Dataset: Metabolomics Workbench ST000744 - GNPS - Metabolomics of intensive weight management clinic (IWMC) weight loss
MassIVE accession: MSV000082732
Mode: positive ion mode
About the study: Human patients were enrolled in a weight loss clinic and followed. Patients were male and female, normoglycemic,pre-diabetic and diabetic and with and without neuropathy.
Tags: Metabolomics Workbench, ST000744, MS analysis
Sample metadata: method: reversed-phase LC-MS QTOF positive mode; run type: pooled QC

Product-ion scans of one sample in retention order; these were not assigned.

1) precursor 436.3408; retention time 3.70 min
abundant:
436.3427
less abundant:
149.0213	391.2848	419.3062	419.3495	419.3727
low abundance:
88.1209	113.1354	160.9872	184.0764	195.1121	195.1269	217.0510	235.0534	261.0417	279.0530	377.1219	377.1398	395.3913	400.3815	418.3659	419.3281

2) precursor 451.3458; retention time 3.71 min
abundant:
59.0617	451.3450
less abundant:
60.0633	433.3425
low abundance:
60.0808	173.0825	318.2148	433.3712	434.1536

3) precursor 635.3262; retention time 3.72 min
abundant:
635.3259
less abundant:
467.1396	523.1984	579.2662
low abundance:
59.0639	163.1120	215.1424	219.1740	223.0549	241.1993	271.2068	279.1144	297.1272	305.0370	335.1781	361.1005	411.0844	417.1582	633.2946

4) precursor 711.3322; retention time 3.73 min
abundant:
711.3380
less abundant:
583.1138	591.4374	609.1431	651.3126
low abundance:
59.0613	164.9496	266.9641	266.9832	433.3540	651.3738

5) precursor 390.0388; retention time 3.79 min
abundant:
149.0228	223.2010	297.2762	355.2502	355.2896	373.3223
less abundant:
88.1129	112.0937	128.9526	129.0557	130.0604	145.0986	149.0517	150.0223	161.1276	167.0380	242.1819	261.1971	280.1725	281.2362	281.2599	283.2755	295.1456	313.2719	330.2293	341.2904	345.9541	349.0588	355.0611	355.3202	373.0970	373.2272	373.2412	373.2693	373.2859	373.3002

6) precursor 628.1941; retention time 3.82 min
abundant:
355.0703	371.1020	445.1208	628.1961
less abundant:
207.0315	223.0632	266.9990	281.0511	297.0820	341.0182	429.0886	593.1600	611.1689
low abundance:
73.0474	149.0435	241.0746	268.9797	324.9860	389.1102	577.1324

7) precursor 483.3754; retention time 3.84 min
abundant:
474.8671	483.3742
less abundant:
133.0834	155.1006	177.1077	340.2179	475.3597
low abundance:
57.0703	59.0667	71.0854	85.1007	88.1093	89.0564	133.0939	221.1372	340.1997	341.3518	415.2486	459.2696	466.8658	474.8424	475.3753	476.3045

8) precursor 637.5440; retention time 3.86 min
abundant:
525.1801	581.2437
less abundant:
59.0616	143.1111	337.0316	581.1078	581.2157

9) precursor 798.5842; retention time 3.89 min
abundant:
391.2836
less abundant:
149.0224	279.1597	780.5570	798.5836
low abundance:
113.1332	167.0336	184.0733	261.1484	408.3133

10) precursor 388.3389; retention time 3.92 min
abundant:
129.0539	371.3144
less abundant:
101.0586	111.0435	147.0643	241.1789	259.1891	371.2325	388.3409
low abundance:
55.0592	57.0705	59.0619	71.0873	83.0527	177.1086	180.0224	301.1505	311.2921	328.0847	339.2908	347.2890	353.3051	371.2105

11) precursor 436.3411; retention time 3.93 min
abundant:
436.3435
less abundant:
149.0214	261.0407	261.0503	377.1251	391.2846	401.3134	418.3589	418.3808	419.3682
low abundance:
57.0733	58.0752	71.0844	88.1067	88.1151	89.1164	157.0849	167.0322	167.0448	198.0859	217.0486	235.0634	238.1365	264.9688	279.1394	279.1582	376.2908	377.1451	395.0885	395.1109	401.2606	418.3070	419.2977	419.3209	419.3579

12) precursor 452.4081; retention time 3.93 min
abundant:
417.3748	435.3847
less abundant:
452.4056
low abundance:
59.0622	69.0731	83.0834	121.0990	123.1173	135.1127	137.1329	139.1101	149.0223	149.1335	153.1246	174.1513	185.1141	189.1630	261.2542	263.2368	277.2513	291.2204	293.2463	305.2419	305.2570	315.2636	319.2634	323.2652	333.2762	337.2719	347.3018	389.3526	389.3771	399.3462	399.3641	399.3820	434.3553

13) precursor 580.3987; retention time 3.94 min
abundant:
119.0846	301.1408	302.1449	562.4865	563.3763
less abundant:
184.0762	443.2695
low abundance:
91.0528	133.0685	245.0800	263.2404	280.2346	293.2166	301.1988	395.3130	399.1476	413.2702	416.3651	425.2712	427.2892	429.2911	429.3105	431.9128	440.8569	518.0191	527.4451	544.4620	544.4859	545.4719	545.5049	562.4100	563.4911	563.5134	563.5656

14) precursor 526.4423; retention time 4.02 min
abundant:
88.1131	526.4495
less abundant:
413.2676	473.4479	491.4525
low abundance:
59.0641	81.0705	88.0716	89.0674	133.0651	133.1449	136.0827	184.0723	223.0666	326.9652	327.1960	327.2099	414.2780	417.0405	420.4428	431.0726	447.4273	465.9660	466.2814	473.3806	473.4120	490.4352	491.1043	491.4238	491.4852	509.3825	509.4024	509.4198	509.4345	509.4564

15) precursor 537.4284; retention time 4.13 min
abundant:
537.4258
less abundant:
59.0621
low abundance:
282.0585	477.3253	501.4622	519.4438	519.4780	520.4434	535.7172

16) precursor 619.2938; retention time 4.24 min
abundant:
619.2944
less abundant:
589.2838
low abundance:
117.0103	361.1556	417.2220	463.1849	473.2769	507.1684	533.2244	563.2334

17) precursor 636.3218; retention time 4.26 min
abundant:
619.2944
less abundant:
589.2821	636.3229
low abundance:
563.2338

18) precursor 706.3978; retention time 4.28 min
abundant:
706.4037
less abundant:
88.1116	648.5280
low abundance:
184.0712	279.1620	281.2447	302.1375	315.3403	316.1805	413.2607	427.2776	427.2879	428.2714	428.2883	443.2652	525.9001	602.4172	617.4476	635.1543	635.4318	645.1891	646.4469	648.5023	671.4869	688.2174	689.4224	689.4798	689.5335	689.5687	689.7893

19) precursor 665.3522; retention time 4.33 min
abundant:
665.3586
less abundant:
88.1139	237.1631	411.1917	531.2771	545.2635	603.4503	605.4400
low abundance:
59.0616	59.0709	89.1174	119.0836	133.0587	133.0657	184.0744	235.1443	243.1015	279.1158	413.1980	429.1813	429.2205	441.2147	531.2500	545.2333	545.3696	603.4178	605.2358

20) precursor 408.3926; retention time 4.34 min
abundant:
149.0228	391.2834
less abundant:
167.0332	279.1576
low abundance:
57.0711	59.0648	71.0865	113.1315	121.0276	195.1229	261.1477	408.3878

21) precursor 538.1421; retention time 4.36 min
abundant:
207.0323	223.0639	281.0511	521.1168	538.1462
less abundant:
225.0391	297.0841	299.0628	397.3697	480.2602	503.1114
low abundance:
59.0660	147.0715	191.0017	209.0120	223.1266	265.0227	297.0648	341.0101	415.0325	431.0631	478.2221	485.4330	503.3093	503.3821	503.4380	520.3957	520.4746

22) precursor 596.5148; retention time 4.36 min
abundant:
543.4824	561.4887	579.4960	596.5117
less abundant:
515.4860	525.4784	579.3857
low abundance:
89.0611	111.1180	119.0870	133.0848	141.1307	159.0784	177.1117	219.2130	245.2226	263.2351	263.2473	279.2265	281.2491	293.2523	298.2842	317.1080	327.2058	341.3452	357.3560	385.3912	413.2876	459.2859	500.8219	515.4651	561.5543	578.4776	579.4503	579.5402	594.6821

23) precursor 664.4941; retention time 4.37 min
abundant:
88.1133	402.9896	491.0458	513.3615	602.7756	606.4467	628.4543	629.4153
less abundant:
132.1459	184.0662	604.4262	629.4631

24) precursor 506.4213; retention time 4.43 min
abundant:
88.1124	506.4169
less abundant:
321.0253	377.0769	377.1020	377.1882	433.1552	489.2279	489.3137
low abundance:
59.0677	88.0799	102.1310	116.1112	116.1399	128.9525	147.0171	150.0290	177.1286	199.1715	200.9332	216.9301	301.1342	301.1497	321.0399	402.8629	433.2502	433.2651	446.3867	465.1627	471.2280	489.2002	489.3456	489.4268

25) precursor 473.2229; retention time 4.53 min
abundant:
417.1592	473.2217
less abundant:
147.0202	165.0306	210.9918	229.0022	305.0339	361.0975
low abundance:
57.0722	117.0100	129.0097	147.1171	159.0194	215.0823	223.0503	225.0666	287.0241	331.0868	343.0872	387.1492	415.8381

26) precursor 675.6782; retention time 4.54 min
abundant:
184.0721	185.0765	338.3421	675.6721
less abundant:
186.0777	303.3025	321.3157	397.2942	616.1873
low abundance:
124.9974	346.2633	616.1549	657.5184	657.5310	657.5413	658.5507

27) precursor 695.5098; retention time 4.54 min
abundant:
695.5092
less abundant:
512.4442	580.5402	636.4418
low abundance:
71.0632	279.1588	472.4340

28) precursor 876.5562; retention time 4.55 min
abundant:
876.5515
less abundant:
577.5076	603.5109	816.3907	859.5213
low abundance:
184.0699	575.4911	603.5535	621.2960	799.4030	814.3896	817.5586

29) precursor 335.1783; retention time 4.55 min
abundant:
271.2043	335.1804
less abundant:
149.0214	215.1445	223.0518	243.1728	256.9566	279.1151	283.1508
low abundance:
57.0728	121.1030	129.0728	143.0854	157.1026	159.0842	159.1232	187.0314	193.0404	198.1411	200.1158	201.1564	205.0497	213.1519	213.1710	225.0520	228.1540	231.1861	241.1572	256.1825	265.1235	265.1394	266.1032	269.1881	277.1372	281.1292	317.1805

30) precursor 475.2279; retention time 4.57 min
abundant:
418.1634	419.1654	475.2296
less abundant:
147.0204	363.1027	417.1594
low abundance:
117.0087	147.1152	148.0242	148.1189	149.0250	159.0202	165.0296	210.9911	223.0492	229.0031	230.0065	231.0049	271.2023	279.1130	305.0318	306.0381	307.0351	335.1772	361.0957	362.1027	419.2703

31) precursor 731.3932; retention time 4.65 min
abundant:
111.0923	731.3945
less abundant:
184.0727	414.3037	463.3305	714.5806
low abundance:
86.0983	111.0575	321.2594	588.4733	590.4951	621.3035	621.3281	643.3094	646.3116	671.2522	671.4551	671.5014	673.5493	696.4772	696.5356	696.5629	713.5070	713.5345	713.5643	713.6014	714.5513

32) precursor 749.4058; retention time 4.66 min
abundant:
129.1018	749.4064
less abundant:
87.0555	184.0715	621.3160	643.2927
low abundance:
128.1169	128.9546	129.0548	129.1378	185.0754	453.1364	509.1895	622.2999	622.3288	662.5753	689.1807	696.2414	708.2058	708.2298	708.2554	719.2599	731.5303	731.5669	732.4976	732.5346

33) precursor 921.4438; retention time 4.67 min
abundant:
643.2925	921.4455
less abundant:
301.1411

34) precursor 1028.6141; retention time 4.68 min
abundant:
621.3113	638.3351
less abundant:
565.2493	1028.6179
low abundance:
391.2849	509.1862

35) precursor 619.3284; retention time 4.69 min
abundant:
339.2566

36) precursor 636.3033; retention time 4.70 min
abundant:
619.2901	621.3158
less abundant:
184.0711	565.2468	621.2953

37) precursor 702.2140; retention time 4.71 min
abundant:
341.0193	355.0706	371.1020	429.0902	445.1209	702.2153
less abundant:
223.0632	266.9987	281.0511	297.0832	519.1411	644.2958	667.1782
low abundance:
73.0481	147.0645	149.0449	207.0323	221.0831	268.9790	315.0952	324.9918	389.1125	415.0376	463.1322	503.1049	643.2930	651.1424	685.1904

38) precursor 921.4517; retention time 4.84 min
abundant:
301.1417	643.2913	921.4451

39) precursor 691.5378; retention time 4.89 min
abundant:
301.1407	413.2667	691.5396
less abundant:
184.0731

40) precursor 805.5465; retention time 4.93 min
abundant:
770.5110	788.5219	805.5466
less abundant:
219.1726	334.1777	352.1871	413.2637	414.2686	415.2743	552.3488	570.3538	714.4562	732.4526
low abundance:
496.2724	514.2608	514.2926	745.4190	747.5261	785.9989	786.0146	788.0202	802.9421
